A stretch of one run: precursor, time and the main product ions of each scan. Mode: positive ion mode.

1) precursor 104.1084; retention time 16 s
strong (>30%): 58.0661
medium (5-30%): 60.0821 61.0849
weak (<5%): 91.9293

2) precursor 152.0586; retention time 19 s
strong (>30%): 55.0300 74.9316 76.9295 80.0250 90.9053
medium (5-30%): 53.0152 54.0203 55.0562 55.9338 57.0356 58.0306 60.9902 65.0150 67.0441 68.0261 69.0576 82.0401 96.0847 107.0658 110.0361
weak (<5%): 58.0650 67.0292 67.0542 68.0491 77.0054 80.0617 81.0276 94.0642

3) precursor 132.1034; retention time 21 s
strong (>30%): 55.9616 72.9739
medium (5-30%): 53.0382 55.0590 56.9692 56.9911 58.9823 59.0913 63.0542 64.0287 65.0451 65.0684 70.9785 71.0151 71.9658 73.0649 77.0794 78.0695 87.9470 92.0931 100.9850
weak (<5%): 57.9624 129.1187

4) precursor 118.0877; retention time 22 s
strong (>30%): 55.9624 65.0479 72.9728 90.9483
medium (5-30%): 51.0479 56.0759 56.9626 56.9712 58.9833 59.0354 61.0163 61.0235 63.0129 65.0706 67.0609 74.9603 77.0767 87.9524 92.9470 94.0859
weak (<5%): 73.9740 76.9750 93.0590 100.9917

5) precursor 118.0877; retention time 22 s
strong (>30%): 55.9613 58.9817 61.0149 65.0433 72.9724 77.0730 90.9466
medium (5-30%): 51.0468 53.0406 56.9615 57.9608 59.9572 61.0388 63.0518 67.0596 74.9588 77.0506 87.9471
weak (<5%): 90.0004

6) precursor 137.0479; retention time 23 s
strong (>30%): 55.0228 60.9801 65.0065
medium (5-30%): 53.0320 54.0134 54.0283 55.9284 56.0057 56.0274 58.9469 60.9448 66.0311 67.0213 76.9525 79.0329 80.0170 82.0312 87.9453 92.0158 92.0400 94.0311 94.0543 110.0204 110.0336 119.0268 135.0397
weak (<5%): 72.9320 77.0049

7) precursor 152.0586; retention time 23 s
strong (>30%): 53.0077 55.0235 65.0061 74.9235 90.8931 110.0229 135.0147
medium (5-30%): 65.0331 68.0044 69.0202 69.0407 76.9199 80.0167 82.0307 92.0387 92.9988 107.0231 134.0288
weak (<5%): 55.9277 56.0292 58.0607 60.9219 68.0166 79.0207 92.0121 101.0249 107.0637

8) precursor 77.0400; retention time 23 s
strong (>30%): 50.0097 51.0181 63.9910
medium (5-30%): 53.0343 61.0037 62.9837 63.0180
weak (<5%): 74.0040

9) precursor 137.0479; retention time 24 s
strong (>30%): 55.0231 65.0063
medium (5-30%): 51.0169 56.0054 57.9286 60.9446 60.9808 61.0013 66.0423 67.0212 67.0454 68.0049 79.0325 79.0442 82.0297 83.0420 91.9146 92.0151 92.0396 94.0287 94.0528 110.0233 119.0196
weak (<5%): 58.9486 65.0303 66.0329 87.9439 93.0477

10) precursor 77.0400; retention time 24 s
strong (>30%): 50.0098 51.0167 62.9834 63.9909
medium (5-30%): 53.0064 60.9782 61.0029 62.0087 63.9380 64.9781 72.9997
weak (<5%): 52.0289 63.0172 74.0066 74.9135

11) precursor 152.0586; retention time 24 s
strong (>30%): 53.0103 55.0255 74.9267 90.8967
medium (5-30%): 63.9239 65.0097 65.0340 67.0258 68.0202 70.0579 71.0623 76.9202 80.0154 81.0032 83.0191 91.0491 92.8962 106.0550 110.0274 110.0748 135.0172
weak (<5%): 55.9318 66.0388 81.0191 92.9595 93.0013 105.0631 109.0647

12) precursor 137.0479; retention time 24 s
strong (>30%): 55.0252 60.9819 65.0086
medium (5-30%): 53.0118 54.0307 56.0286 56.0510 58.9494 59.9503 60.9462 64.9874 65.0357 66.0364 67.0225 68.0288 72.9326 75.9528 79.0351 81.0468 82.0383 92.0212 92.0418 92.9988 93.0461 97.0711 110.0286 119.0312 120.0069

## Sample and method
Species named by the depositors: Marine sponges, algae and tunicates
Study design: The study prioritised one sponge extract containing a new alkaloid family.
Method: UPLC-QTOF MS/MS, Agilent 6545
Material: marine sponge n-BuOH extract
Extract: n-BuOH partition of EtOH extract
Title: Marine Specimens Lab
